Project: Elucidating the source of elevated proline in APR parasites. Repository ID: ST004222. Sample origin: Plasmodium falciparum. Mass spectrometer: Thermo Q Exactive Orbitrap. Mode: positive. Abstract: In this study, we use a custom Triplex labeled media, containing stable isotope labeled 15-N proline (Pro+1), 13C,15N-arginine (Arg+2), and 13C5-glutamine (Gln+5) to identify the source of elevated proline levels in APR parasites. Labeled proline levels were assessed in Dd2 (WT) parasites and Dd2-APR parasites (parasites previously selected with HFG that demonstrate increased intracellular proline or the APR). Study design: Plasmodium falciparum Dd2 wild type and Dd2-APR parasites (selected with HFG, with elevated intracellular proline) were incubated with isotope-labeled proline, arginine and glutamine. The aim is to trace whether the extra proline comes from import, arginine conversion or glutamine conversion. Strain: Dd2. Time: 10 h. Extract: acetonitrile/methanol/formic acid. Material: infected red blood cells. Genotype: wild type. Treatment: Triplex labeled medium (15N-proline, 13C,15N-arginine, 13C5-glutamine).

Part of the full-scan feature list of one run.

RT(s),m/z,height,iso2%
549,332.562,6.2e5,-
550,686.099,8.2e5,9
550,428.038,5.3e5,-
550,542.069,3.4e5,-
550,132.102,8.2e5,-
550,73.789,4.0e5,-
550,415.219,3.3e5,-
550,71.062,5.3e5,-
551,159.109,4.6e5,-
551,524.059,2.7e5,-
551,89.507,2.4e5,-
551,158.093,2.4e5,-
551,294.199,1.9e5,-
551,160.093,1.6e6,-
551,118.065,1.3e6,-
551,144.102,1.2e6,-
551,113.964,1.2e6,-
551,71.062,5.5e5,-
551,159.096,4.9e5,-
551,178.269,2.7e5,-
551,70.065,1.9e5,-
551,199.102,7.3e5,-
551,124.087,5.3e5,-
551,107.070,2.2e5,-
552,130.098,1.6e6,-
552,176.117,1.1e6,-
552,367.144,2.0e5,-
552,328.916,1.5e6,-
552,324.060,9.2e5,-
552,118.086,7.6e5,-
552,264.873,6.5e5,-
552,318.792,6.3e5,-
552,336.803,6.1e5,-
552,359.819,5.7e5,-
552,464.723,3.9e5,-
552,183.989,3.6e5,-
552,282.884,3.0e5,-
552,89.507,3.0e5,-
552,285.894,2.4e5,-
552,303.905,2.1e5,-
552,99.512,2.1e5,-
552,178.271,2.0e5,-
552,112.051,3.4e5,-
552,77.038,4.5e5,-
552,447.068,3.8e5,-
553,346.042,2.7e5,-
554,112.087,2.1e5,-
554,282.884,2.3e5,-
554,156.070,2.9e5,-
554,148.043,2.8e5,-
555,111.020,3.9e5,-
555,74.096,2.3e5,-
555,113.964,1.5e6,-
555,121.966,9.9e5,-
555,103.956,6.8e5,-
555,105.954,3.1e5,-
555,158.081,2.9e5,-
555,246.863,2.1e5,-
555,464.723,2.0e5,-
555,285.894,1.9e5,-
555,157.074,6.6e5,-
555,200.041,4.0e5,-
555,83.060,2.9e5,-
556,233.161,5.6e5,-
556,82.052,2.2e5,-
556,177.094,2.7e5,-
556,71.062,2.7e5,-
556,118.086,5.7e5,-
556,177.147,2.3e5,-
556,177.128,1.9e5,-
557,77.038,3.8e5,-
557,156.055,3.3e5,-
557,88.076,2.8e5,-
558,490.252,2.1e5,-
558,142.027,1.2e6,-
558,239.149,2.1e5,-
558,115.087,1.1e6,-
558,71.062,7.9e5,-
558,156.099,3.2e5,-
558,177.146,2.1e5,-
559,115.087,1.1e6,-
559,136.101,8.2e5,-
559,179.062,5.9e5,-
559,71.062,8.2e5,-
559,70.065,2.9e5,-
560,77.038,3.8e5,-
560,336.048,2.5e5,-
560,71.062,7.0e5,-
561,118.065,1.3e6,-
562,335.064,5.5e5,-
562,245.157,2.1e5,-
562,417.199,6.3e5,-
562,227.114,2.2e5,-
562,191.135,2.2e5,-
563,124.087,5.0e5,-
563,86.096,3.5e5,-
563,84.081,1.1e6,-
563,189.135,1.0e6,-
564,129.102,1.0e6,-
565,90.104,1.4e6,-
565,191.077,1.1e6,-
565,73.084,8.1e5,-
565,77.038,4.3e5,-
565,219.142,3.6e5,-
565,112.076,1.9e5,-
565,191.139,3.8e5,-
566,255.146,3.2e5,-
566,247.038,3.0e5,-
566,231.066,3.0e5,-
566,347.122,8.3e5,-
566,204.135,5.1e5,-
566,464.724,3.8e5,-
566,89.507,3.3e5,-
566,148.110,3.3e5,-
566,101.108,2.6e5,-
566,112.018,2.3e5,-
566,83.060,2.2e5,-
567,328.916,1.3e6,15
567,291.156,7.3e5,-
567,264.873,6.4e5,-
567,359.819,5.5e5,-
567,336.803,5.4e5,-
567,246.863,3.4e5,-
567,282.884,3.0e5,-
567,318.793,5.5e5,-
567,151.029,2.4e5,-
567,111.020,3.9e5,-
567,273.145,3.8e5,-
567,226.117,3.6e5,-
567,121.966,1.1e6,-
567,103.956,7.8e5,-
567,97.969,3.8e5,-
567,105.954,3.5e5,-
567,285.894,2.4e5,-
567,303.905,2.0e5,-
569,272.107,2.5e5,-
569,251.161,3.2e5,-
570,213.099,1.0e6,-
570,121.966,1.2e6,-
570,123.965,6.0e5,-
570,203.151,4.1e5,-
571,203.140,3.3e5,-
574,110.020,1.6e6,-
574,298.152,2.1e5,-
575,143.997,5.1e5,-
575,118.065,1.2e6,-
575,140.962,2.3e5,-
575,144.102,1.5e6,-
575,471.797,4.1e5,-
575,303.884,3.8e5,-
575,494.813,3.5e5,-
575,489.807,2.3e5,-
575,512.824,2.0e5,-
576,118.065,1.2e6,-
577,246.182,1.1e6,-
577,490.819,5.3e5,17
577,123.965,4.9e5,-
577,140.996,3.8e5,-
577,302.135,3.5e5,-
577,307.900,3.1e5,-
577,508.829,2.7e5,26
577,268.164,2.6e5,-
577,289.889,2.4e5,-
577,285.894,2.2e5,-
577,467.802,2.0e5,-
577,488.823,2.0e5,-
577,330.916,2.2e5,-
577,111.020,6.9e5,-
577,89.507,2.9e5,-
577,112.018,2.6e5,-
577,115.964,1.9e5,-
578,99.512,2.4e5,-
578,285.145,3.6e5,-
579,118.065,1.2e6,-
579,123.075,3.1e5,-
579,234.145,3.7e5,-
580,118.066,1.2e6,-
580,267.108,3.9e5,-
582,118.066,1.1e6,-
582,276.897,4.6e5,-
582,299.913,3.1e5,-
584,161.129,8.1e5,-
585,264.873,6.7e5,-
585,464.723,3.2e5,-
585,326.921,2.0e5,-
586,89.507,2.3e5,-
586,174.160,1.2e6,-
586,262.140,2.4e5,-
587,204.154,5.2e5,-
587,328.916,1.6e6,-
587,138.996,1.5e6,-
587,318.793,5.7e5,-
587,336.803,5.6e5,-
587,359.819,5.1e5,-
587,246.863,4.0e5,-
587,282.884,3.9e5,-
587,285.894,2.7e5,-
587,303.905,2.6e5,-
587,112.018,2.0e5,-
587,157.974,2.0e5,-
587,205.151,2.0e5,-
588,118.066,1.1e6,-
588,341.055,2.0e5,-
589,376.256,2.0e5,-
589,219.134,5.1e5,-
589,192.123,4.4e5,-
590,239.139,1.0e6,-
590,319.073,6.3e5,-
590,154.991,1.6e6,-
590,121.966,1.2e6,-
590,264.873,1.1e6,-
590,336.803,8.2e5,-
590,318.793,7.8e5,-
590,111.020,7.3e5,-
590,359.819,7.3e5,-
590,282.884,6.1e5,-
590,464.723,5.8e5,-
590,246.863,5.8e5,-
590,180.990,5.7e5,-
590,131.975,5.1e5,-
590,97.969,4.8e5,-
590,285.894,4.5e5,-
590,89.507,4.4e5,-
590,303.905,3.8e5,-
590,139.964,3.8e5,-
590,300.921,3.5e5,-
590,326.921,3.1e5,-
590,110.522,3.0e5,-
590,277.905,2.9e5,-
590,112.018,2.7e5,-
590,286.892,2.7e5,-
590,582.659,2.6e5,-
590,97.515,2.4e5,-
590,304.903,2.1e5,-
590,157.974,2.1e5,-
590,466.724,2.0e5,-
590,109.023,2.0e5,-
590,113.964,8.3e5,18
591,139.988,1.3e6,-
591,276.897,2.4e5,-
592,171.149,1.3e6,-
594,275.208,3.6e5,-
594,200.176,2.5e5,-
595,246.182,2.0e5,-
595,103.123,2.7e5,-
595,244.112,2.2e5,-
596,118.065,1.2e6,-
597,121.966,1.6e6,-
597,154.991,1.4e6,-
597,103.956,1.1e6,-
597,264.873,9.3e5,-
597,123.965,7.7e5,-
597,111.020,7.0e5,-
597,336.803,6.4e5,-
597,359.819,6.2e5,-
597,318.793,5.8e5,-
597,246.863,5.4e5,-
597,105.954,4.7e5,-
597,282.884,4.4e5,-
597,286.105,4.0e5,-
597,285.894,3.9e5,-
597,89.507,3.5e5,-
597,112.018,3.1e5,-
597,300.921,2.6e5,-
597,326.921,2.5e5,-
597,286.892,2.5e5,-
597,304.903,2.1e5,-
597,99.512,2.0e5,-
598,446.262,2.8e5,-
598,324.213,8.5e5,-
598,223.634,5.0e5,-
600,143.997,4.7e5,-
601,272.172,2.6e5,-
601,303.884,3.3e5,-
602,345.250,2.4e5,-
603,303.884,3.3e5,-
604,121.966,7.1e5,-
604,287.889,4.8e5,-
604,305.900,4.6e5,-
604,276.897,3.7e5,-
604,328.916,3.3e5,-
604,299.913,2.4e5,-
604,257.198,3.8e5,-
604,161.129,9.3e5,-
605,144.102,5.9e5,-
605,98.512,8.5e5,-
605,305.900,6.6e5,-
605,287.889,6.6e5,-
605,328.916,5.2e5,-
605,276.897,2.3e5,-
605,264.873,2.2e5,-
605,242.158,3.3e5,-
605,118.065,1.2e6,-
606,88.076,2.5e5,-
607,113.964,3.4e5,-
607,303.884,3.0e5,-
607,118.065,1.1e6,-
607,142.948,4.9e5,-
610,146.165,3.3e5,-
611,244.166,6.2e5,-
611,298.097,2.8e5,-
612,250.094,4.5e5,-
613,156.150,4.1e5,-
613,276.897,1.9e5,-
613,142.948,4.8e5,-
614,262.907,2.1e5,-
615,250.178,2.4e5,-
615,188.618,2.1e5,-
616,142.948,5.4e5,-
616,164.930,6.2e5,-
616,375.225,5.8e5,-
617,188.116,1.2e6,-
618,113.108,3.7e5,-
619,130.087,4.5e5,-
620,303.884,3.3e5,-
620,234.197,2.1e5,-
621,252.135,4.4e5,-
622,154.134,9.3e5,-
622,351.207,2.6e5,-
622,236.080,2.1e5,-
622,220.106,6.6e5,-
623,77.038,4.0e5,-
625,146.165,4.9e5,-
625,278.208,2.8e5,-
626,124.087,4.0e5,-
626,303.884,2.2e5,-
627,77.038,4.4e5,-
628,146.165,5.7e5,-
628,248.197,5.8e5,-
629,296.067,3.5e5,-
629,284.172,2.3e5,-
629,104.107,1.2e6,-
629,234.182,5.4e5,-
629,308.219,2.5e5,-
630,162.160,2.3e5,-
630,247.213,5.4e5,-
630,218.187,3.6e5,-
631,146.146,6.7e5,-
631,146.183,4.5e5,-
632,146.184,1.6e6,-
632,129.154,3.1e5,-
633,129.102,3.7e5,-
633,158.962,2.0e5,-
633,146.159,1.6e6,-
633,118.065,1.4e6,-
633,129.143,3.4e5,-
633,129.124,3.7e5,-
633,129.133,2.9e5,-
634,146.155,4.4e5,-
634,75.092,1.1e6,-
634,84.081,8.8e5,-
634,203.223,2.2e5,-
634,176.129,3.8e5,-
635,145.310,4.9e5,-
635,145.312,4.4e5,-
635,84.081,8.9e5,-
635,298.106,3.0e5,-
635,303.884,2.4e5,-
636,230.118,7.3e5,-
637,77.038,5.1e5,-
637,129.134,2.9e5,-
637,146.186,1.1e6,-
637,129.145,2.4e5,-
638,124.087,4.7e5,-
638,129.178,3.5e5,-
638,146.173,5.6e5,-
638,288.922,2.0e5,-
639,159.969,8.4e5,-
639,248.091,8.0e5,37
639,138.996,5.5e5,-
639,113.964,5.4e5,-
639,98.512,4.7e5,-
639,287.889,3.6e5,-
639,111.020,2.6e5,-
639,246.090,2.5e5,-
639,328.916,2.5e5,-
639,143.960,2.2e5,-
639,146.147,1.4e6,-
639,347.230,6.7e5,-
639,305.900,3.0e5,-
639,154.990,2.3e5,-
639,146.172,1.3e6,-
639,146.213,1.2e6,-
639,139.988,5.9e5,-
639,276.897,2.5e5,-
639,140.996,2.0e5,-
640,144.983,1.2e6,-
640,146.185,1.2e6,-
640,146.980,5.8e5,-
640,208.087,5.1e5,-
640,110.020,3.2e5,-
640,210.086,2.8e5,-
640,129.155,2.5e5,-
640,141.984,2.5e5,-
640,181.989,2.0e5,-
640,121.966,2.0e5,-
640,126.128,4.9e5,-
640,260.209,2.6e5,-
640,118.065,1.4e6,-
640,146.145,9.4e5,-
